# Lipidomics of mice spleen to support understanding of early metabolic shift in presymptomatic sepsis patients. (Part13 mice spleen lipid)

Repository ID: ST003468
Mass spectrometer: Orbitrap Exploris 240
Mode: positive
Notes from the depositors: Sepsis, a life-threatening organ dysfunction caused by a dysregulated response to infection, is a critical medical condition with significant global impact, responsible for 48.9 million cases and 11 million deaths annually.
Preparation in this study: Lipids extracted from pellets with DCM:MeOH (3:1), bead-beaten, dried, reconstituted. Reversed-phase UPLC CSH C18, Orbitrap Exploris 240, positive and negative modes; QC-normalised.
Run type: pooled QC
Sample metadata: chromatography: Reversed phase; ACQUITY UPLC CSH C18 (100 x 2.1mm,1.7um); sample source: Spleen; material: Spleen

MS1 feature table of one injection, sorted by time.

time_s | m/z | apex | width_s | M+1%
906 | 920.312 | 7.9e5 | 4 | 74
907 | 1340.300 | 2.7e6 | 13 | 73
907 | 1338.304 | 2.2e6 | 11 | -
908 | 1352.347 | 3.6e6 | 3 | 132
908 | 1409.416 | 1.6e6 | 3 | -
908 | 1408.414 | 1.0e6 | 3 | -
908 | 1278.364 | 6.0e5 | 3 | 109
909 | 1248.250 | 3.6e6 | 6 | 119
910 | 1491.008 | 8.5e5 | 4 | 91
911 | 1440.991 | 1.5e6 | 5 | 82
911 | 1110.360 | 1.4e6 | 4 | 109
912 | 1488.319 | 7.2e5 | 22 | 137
913 | 1038.357 | 4.5e6 | 4 | 96
913 | 990.774 | 3.0e6 | 4 | 125
913 | 990.274 | 1.5e6 | 3 | -
913 | 759.673 | 1.1e6 | 9 | 30
914 | 1467.007 | 5.5e6 | 5 | 88
914 | 1349.449 | 1.1e6 | 3 | 105
914 | 1348.448 | 8.3e5 | 3 | -
914 | 1449.980 | 5.4e5 | 5 | 96
914 | 1471.960 | 1.1e6 | 4 | 98
916 | 841.246 | 2.4e6 | 3 | 153
916 | 1356.309 | 8.9e5 | 9 | -
918 | 1439.459 | 2.5e6 | 4 | 91
918 | 1452.466 | 1.8e6 | 4 | 121
918 | 1438.457 | 1.7e6 | 4 | -
918 | 1411.248 | 7.4e5 | 4 | -
918 | 1410.202 | 7.3e5 | 4 | 132
918 | 1451.457 | 7.0e5 | 3 | -
918 | 1410.660 | 7.0e5 | 3 | 138
918 | 1413.659 | 6.8e5 | 3 | 78
918 | 1212.464 | 1.1e6 | 3 | -
918 | 1189.283 | 7.3e5 | 6 | 102
918 | 1493.021 | 6.6e5 | 5 | 85
918 | 1433.359 | 5.3e5 | 7 | 90
919 | 1213.465 | 1.4e6 | 3 | 102
919 | 1102.791 | 5.7e5 | 4 | 98
919 | 1188.282 | 5.4e5 | 7 | -
919 | 1116.299 | 1.3e6 | 3 | 70
919 | 1114.298 | 1.1e6 | 3 | 101
920 | 1483.433 | 7.1e5 | 3 | -
921 | 1426.369 | 1.8e6 | 3 | 137
922 | 1027.283 | 1.4e6 | 4 | 183
923 | 994.329 | 4.7e5 | 4 | 94
925 | 1443.007 | 6.8e5 | 5 | 89
926 | 878.256 | 6.9e6 | 3 | 160
926 | 1128.316 | 6.8e6 | 3 | 101
926 | 1366.404 | 4.4e6 | 3 | 130
926 | 1185.379 | 1.4e6 | 3 | 104
926 | 1423.466 | 7.4e5 | 4 | 110
926 | 1422.466 | 5.0e5 | 3 | -
926 | 1184.379 | 1.1e6 | 3 | -
928 | 1469.022 | 3.2e6 | 4 | 89
928 | 1113.376 | 2.7e6 | 3 | 95
928 | 1112.376 | 2.4e6 | 3 | -
928 | 1473.977 | 8.3e5 | 4 | 78
929 | 1488.339 | 9.1e5 | 4 | -
929 | 1485.204 | 5.4e5 | 4 | 106
929 | 1485.253 | 5.2e5 | 3 | 120
929 | 623.002 | 4.9e5 | 3 | 67
930 | 1495.037 | 7.4e5 | 5 | 69
930 | 1064.793 | 2.8e6 | 4 | 147
930 | 1064.292 | 1.3e6 | 4 | -
932 | 1286.484 | 1.0e6 | 4 | 115
933 | 1188.314 | 5.3e5 | 4 | -
934 | 1189.316 | 6.5e5 | 4 | 108
937 | 1441.423 | 3.3e6 | 3 | 121
937 | 1440.423 | 2.3e6 | 3 | -
939 | 1101.302 | 9.6e5 | 4 | 194
939 | 1202.334 | 4.2e6 | 3 | 111
939 | 1258.398 | 7.7e5 | 3 | 112
941 | 1471.037 | 1.3e6 | 6 | 80
941 | 1186.394 | 1.2e6 | 3 | 115
942 | 880.718 | 2.5e6 | 4 | 65
942 | 885.674 | 1.0e6 | 4 | 65
942 | 936.781 | 9.3e5 | 3 | 75
942 | 922.766 | 6.8e5 | 4 | 64
943 | 740.676 | 4.9e5 | 6 | 49
944 | 1304.439 | 6.8e6 | 3 | 121
945 | 1360.502 | 1.0e6 | 3 | 129
946 | 1138.312 | 8.2e5 | 4 | 211
947 | 818.724 | 6.2e5 | 6 | 57
950 | 849.695 | 5.5e5 | 6 | 55
950 | 844.739 | 1.1e6 | 6 | 56
952 | 1276.354 | 3.4e6 | 3 | 124
952 | 870.755 | 1.7e6 | 7 | 65
952 | 875.710 | 8.6e5 | 7 | 59
952 | 1332.417 | 7.8e5 | 3 | 105
952 | 891.685 | 5.4e5 | 6 | -
953 | 1261.414 | 9.6e5 | 4 | 95
953 | 1260.413 | 7.4e5 | 4 | -
954 | 901.726 | 1.4e6 | 5 | 67
954 | 917.700 | 1.1e6 | 5 | 63
954 | 1175.319 | 6.1e5 | 4 | 193
954 | 938.818 | 5.5e5 | 5 | 71
954 | 896.770 | 3.0e6 | 5 | 64
954 | 952.833 | 7.9e5 | 4 | 57
955 | 728.659 | 1.6e6 | 9 | 50
955 | 683.601 | 1.2e6 | 9 | 46
956 | 705.583 | 6.1e6 | 10 | 46
956 | 756.690 | 5.6e6 | 9 | 52
956 | 1378.458 | 4.4e6 | 3 | 129
956 | 742.675 | 2.3e6 | 9 | 53
956 | 721.553 | 1.4e6 | 9 | 49
956 | 1434.521 | 6.7e5 | 3 | 136
959 | 862.770 | 9.3e5 | 4 | 126
959 | 862.269 | 5.5e5 | 4 | -
963 | 1351.373 | 3.0e6 | 4 | 109
963 | 1350.372 | 2.2e6 | 4 | -
963 | 1407.436 | 7.3e5 | 4 | 108
963 | 1406.435 | 4.7e5 | 4 | -
964 | 1335.433 | 5.1e5 | 3 | 99
965 | 794.723 | 5.6e5 | 6 | 62
965 | 768.708 | 5.3e5 | 9 | 58
966 | 1452.477 | 2.3e6 | 3 | 134
966 | 876.800 | 6.5e5 | 5 | 56
967 | 820.739 | 1.8e6 | 5 | 59
967 | 825.695 | 9.9e5 | 5 | 51
967 | 841.669 | 5.1e5 | 5 | 54
967 | 846.755 | 5.1e6 | 5 | 58
967 | 900.279 | 2.6e6 | 3 | 97
967 | 851.710 | 2.4e6 | 5 | 50
967 | 867.684 | 1.3e6 | 5 | 54
967 | 899.279 | 1.3e6 | 3 | -
967 | 902.819 | 1.2e6 | 5 | 60
967 | 888.802 | 8.1e5 | 5 | 60
968 | 1249.840 | 6.9e5 | 4 | 164
970 | 877.726 | 4.1e6 | 5 | 55
970 | 893.700 | 2.2e6 | 5 | 62
970 | 914.818 | 1.4e6 | 5 | 72
971 | 903.741 | 3.3e6 | 4 | 63
971 | 928.833 | 3.2e6 | 5 | 61
971 | 954.848 | 2.6e6 | 3 | 68
971 | 919.715 | 2.0e6 | 4 | 67
971 | 940.833 | 1.3e6 | 4 | 72
971 | 926.816 | 1.0e6 | 4 | 58
974 | 1425.392 | 2.4e6 | 4 | 112
974 | 1424.391 | 1.7e6 | 4 | -
974 | 782.723 | 4.8e5 | 9 | 52
975 | 1100.313 | 4.6e6 | 3 | -
976 | 936.289 | 1.5e6 | 3 | 176
982 | 1137.822 | 6.9e6 | 3 | 160
982 | 1137.321 | 3.0e6 | 3 | -
983 | 834.754 | 5.8e6 | 4 | 53
983 | 885.861 | 4.0e6 | 4 | 62
983 | 850.728 | 2.7e6 | 4 | 50
983 | 871.846 | 2.5e6 | 4 | 55
983 | 857.830 | 1.4e6 | 4 | 60
983 | 828.791 | 7.5e5 | 4 | -
983 | 973.297 | 1.3e6 | 3 | 187
983 | 1498.409 | 6.2e5 | 3 | 140
983 | 801.694 | 5.6e5 | 5 | 52
984 | 822.755 | 2.0e6 | 4 | 53
984 | 796.739 | 1.2e6 | 5 | 49
984 | 827.710 | 8.5e5 | 4 | 61
984 | 878.816 | 8.1e5 | 5 | 60
985 | 852.801 | 6.0e5 | 7 | 49
985 | 848.770 | 6.2e6 | 5 | 60
985 | 904.832 | 2.8e6 | 5 | 61
985 | 853.726 | 2.7e6 | 5 | 57
985 | 869.699 | 1.3e6 | 5 | 56
985 | 890.818 | 1.3e6 | 5 | 59
986 | 930.848 | 5.3e6 | 4 | 65
986 | 879.741 | 5.1e6 | 5 | 60
986 | 895.715 | 2.5e6 | 5 | 61
986 | 916.833 | 2.2e6 | 4 | 66
987 | 956.864 | 2.9e6 | 4 | 67
987 | 905.757 | 2.8e6 | 5 | 69
987 | 921.731 | 1.6e6 | 5 | 65
987 | 942.849 | 1.3e6 | 4 | 66
987 | 928.833 | 9.5e5 | 4 | 57
989 | 1174.331 | 2.2e6 | 3 | 218
991 | 1010.808 | 1.9e6 | 3 | 135
991 | 1010.307 | 9.1e5 | 4 | -
992 | 810.755 | 5.8e5 | 9 | 58
995 | 1211.341 | 1.5e6 | 3 | 221
997 | 1047.317 | 6.9e5 | 3 | 190
1000 | 1248.850 | 2.2e6 | 3 | 167
1000 | 1248.350 | 8.6e5 | 3 | -
1001 | 876.802 | 4.0e6 | 5 | 61
1001 | 850.786 | 2.7e6 | 4 | 55
1001 | 881.757 | 1.9e6 | 5 | 60
1001 | 932.864 | 1.8e6 | 5 | 71
1001 | 906.848 | 1.4e6 | 4 | 60
1001 | 855.741 | 1.3e6 | 4 | 60
1001 | 897.731 | 9.4e5 | 5 | 61
1001 | 918.849 | 7.9e5 | 5 | 63
1001 | 871.715 | 6.1e5 | 4 | 52
1001 | 892.833 | 5.9e5 | 4 | 54
1002 | 902.817 | 2.9e6 | 5 | 66
1002 | 824.770 | 1.8e6 | 5 | 60
1002 | 958.880 | 1.3e6 | 5 | 63
1002 | 907.773 | 1.3e6 | 5 | 62
1002 | 880.833 | 9.6e5 | 5 | 62
1002 | 829.726 | 8.8e5 | 5 | 53
1002 | 923.746 | 7.2e5 | 5 | 70
1002 | 944.865 | 6.1e5 | 5 | 68
1003 | 1084.827 | 9.4e5 | 3 | 136
1005 | 1285.359 | 6.9e5 | 3 | 230
1013 | 1338.278 | 1.2e6 | 3 | 90
